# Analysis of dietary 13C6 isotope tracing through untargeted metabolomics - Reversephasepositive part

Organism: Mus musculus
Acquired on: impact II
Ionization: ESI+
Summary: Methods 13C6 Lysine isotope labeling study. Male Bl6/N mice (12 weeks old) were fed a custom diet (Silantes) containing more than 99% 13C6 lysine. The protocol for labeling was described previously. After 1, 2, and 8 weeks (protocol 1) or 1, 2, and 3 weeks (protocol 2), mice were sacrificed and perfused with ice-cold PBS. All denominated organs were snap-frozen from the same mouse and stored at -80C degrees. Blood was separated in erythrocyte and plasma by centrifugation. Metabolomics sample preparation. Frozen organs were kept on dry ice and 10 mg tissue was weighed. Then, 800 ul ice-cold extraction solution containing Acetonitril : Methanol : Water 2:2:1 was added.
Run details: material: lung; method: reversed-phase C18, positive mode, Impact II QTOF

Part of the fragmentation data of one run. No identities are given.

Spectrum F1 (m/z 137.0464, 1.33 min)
Tall (> 25 %)	137.0456
Medium (5–25 %)	119.0344 / 110.0351 / 98.9851 / 94.0397 / 82.0405 / 74.0234 / 65.0144 / 55.0286
Short (≤ 5 %)	91.0533 / 67.0299

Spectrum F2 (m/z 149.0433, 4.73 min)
Tall (> 25 %)	133.0130
Medium (5–25 %)	149.0433 / 134.0137 / 110.0084 / 84.0443 / 75.0255 / 73.0466 / 67.9351
Short (≤ 5 %)	78.9981 / 74.9541

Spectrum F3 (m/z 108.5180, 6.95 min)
Tall (> 25 %)	98.0003 / 97.0100 / 88.0044 / 87.0041 / 83.9973 / 78.9990 / 77.9989 / 57.9348
Medium (5–25 %)	98.9614 / 96.0099 / 93.0022 / 89.0024 / 82.9965 / 81.9376 / 72.9375 / 69.9946 / 68.9936 / 59.9296 / 55.9344
Short (≤ 5 %)	106.0138 / 97.9542 / 90.9489 / 86.0073 / 84.9944 / 79.9972 / 74.9978 / 70.9423 / 65.9923

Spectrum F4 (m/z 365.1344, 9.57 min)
Tall (> 25 %)	365.1361
Medium (5–25 %)	264.2689 / 184.0723 / 124.9997
Short (≤ 5 %)	265.2710

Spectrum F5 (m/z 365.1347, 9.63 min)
Tall (> 25 %)	365.1359 / 184.0730
Medium (5–25 %)	264.2682 / 124.9995
Short (≤ 5 %)	95.0849

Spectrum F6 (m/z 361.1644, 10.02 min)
Tall (> 25 %)	163.0752 / 105.0334
Medium (5–25 %)	263.0582 / 223.0248 / 211.0255 / 185.0109 / 164.0792 / 150.9797 / 77.0385
Short (≤ 5 %)	361.1687 / 341.2104 / 249.0417 / 213.0206 / 200.9972 / 199.0259 / 199.0015 / 184.0704 / 182.9949 / 176.9950 / 170.9960 / 163.9858 / 154.9994 / 153.9936 / 151.0069 / 142.9990 / 140.9837 / 106.0370 / 91.0551

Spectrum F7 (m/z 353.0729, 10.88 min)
Tall (> 25 %)	264.2683 / 184.0733
Medium (5–25 %)	265.2719 / 185.0763 / 124.9994 / 98.9834 / 86.0963
Short (≤ 5 %)	329.3245 / 262.2514 / 256.2659 / 224.1671 / 166.0634 / 111.1174 / 107.0874 / 104.1053 / 96.0784 / 95.0847 / 95.0722 / 85.1007 / 82.0658 / 81.0579 / 79.0548 / 71.0855 / 71.0726 / 59.0308 / 58.0718 / 57.0698 / 55.0545

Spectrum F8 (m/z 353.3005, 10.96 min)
Tall (> 25 %)	353.3022 / 264.2685 / 184.0734 / 124.9999
Medium (5–25 %)	265.2726 / 98.9836 / 86.0969
Short (≤ 5 %)	266.2755 / 256.2614 / 225.1783 / 186.0782 / 185.0762 / 166.0625 / 126.0035 / 109.1003 / 96.0816 / 95.0869 / 83.0858 / 82.0649 / 81.0703 / 81.0576 / 79.0552 / 71.0853 / 71.0731 / 70.0651 / 60.0802 / 59.0310 / 57.0693

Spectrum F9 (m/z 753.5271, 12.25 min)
Tall (> 25 %)	184.0730
Medium (5–25 %)	146.9814 / 86.0965
Short (≤ 5 %)	753.5275 / 569.4584 / 547.4610 / 237.2198 / 185.0772 / 153.1267 / 125.0002 / 121.1005 / 111.0807 / 83.0857

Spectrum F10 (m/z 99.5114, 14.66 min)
Tall (> 25 %)	98.0010 / 97.0095 / 89.0026 / 88.0045 / 83.9972 / 78.9989 / 59.9301 / 57.9346
Medium (5–25 %)	93.0023 / 90.0017 / 84.9945 / 84.9459 / 79.9968 / 79.0181 / 76.9329 / 74.9380 / 70.9920 / 70.0137 / 61.0069 / 56.9642
Short (≤ 5 %)	94.0006 / 74.9984 / 61.9275 / 42.0342

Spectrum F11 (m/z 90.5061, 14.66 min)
Tall (> 25 %)	59.9301 / 57.9347
Medium (5–25 %)	89.0015 / 88.0041 / 84.9453 / 78.9989
Short (≤ 5 %)	86.9935 / 86.9402 / 85.9339 / 84.9950 / 83.9965 / 83.9375 / 79.9964 / 74.9978 / 74.9370 / 71.9396 / 61.9277 / 60.9302 / 56.9869 / 54.9372 / 49.9883

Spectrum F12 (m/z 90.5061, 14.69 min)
Tall (> 25 %)	88.0045 / 59.9302 / 57.9347
Medium (5–25 %)	89.0021 / 84.9457 / 83.9966 / 78.9988 / 74.9379 / 65.9922 / 54.9381
Short (≤ 5 %)	86.9404 / 84.9930 / 83.9382 / 80.9410 / 79.9969 / 77.9976 / 74.9985 / 72.9370 / 71.9399 / 69.9942 / 61.9277 / 60.9304 / 55.9346

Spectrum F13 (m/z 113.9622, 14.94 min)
Tall (> 25 %)	98.0016 / 97.0092 / 89.0020 / 88.0040 / 83.9967 / 79.9967 / 78.9990 / 72.9369 / 59.9304 / 57.9347
Medium (5–25 %)	107.0135 / 98.9984 / 98.9616 / 97.9537 / 93.9994 / 93.0009 / 90.0006 / 84.9948 / 84.9452 / 69.9942 / 67.9351 / 63.9282 / 55.9342
Short (≤ 5 %)	106.0141 / 100.9425 / 91.0008 / 83.9374 / 81.9954

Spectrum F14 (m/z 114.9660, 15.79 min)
Tall (> 25 %)	89.0010 / 72.9369
Medium (5–25 %)	108.9594 / 98.9968 / 98.0079 / 91.0005 / 84.9950 / 79.9965 / 70.9419 / 67.9349 / 59.9294 / 55.9341

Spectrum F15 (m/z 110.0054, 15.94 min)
Tall (> 25 %)	87.0039 / 77.9986 / 55.9341
Medium (5–25 %)	99.9471 / 98.0014 / 97.0005 / 96.0093 / 89.0018 / 88.0042 / 82.9957 / 81.9372 / 78.9986 / 72.9370 / 68.9934 / 59.9297 / 57.9349
Short (≤ 5 %)	107.0142 / 100.9424 / 98.9620 / 95.9532 / 86.0063 / 83.9957 / 82.9388 / 81.9979 / 80.9398 / 79.9972 / 77.0016 / 42.0336

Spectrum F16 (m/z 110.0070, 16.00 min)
Tall (> 25 %)	87.0040 / 82.9966 / 81.9373 / 77.9986 / 55.9343
Medium (5–25 %)	99.9472 / 98.0021 / 97.0089 / 96.0093 / 88.0043 / 83.9969 / 79.9967 / 78.9990 / 77.0008 / 72.9372 / 68.9935 / 59.9302 / 57.9347
Short (≤ 5 %)	98.9977 / 89.9993 / 89.0008 / 86.0039 / 81.9984 / 74.9974 / 70.9417 / 68.9809 / 65.9926 / 54.9381
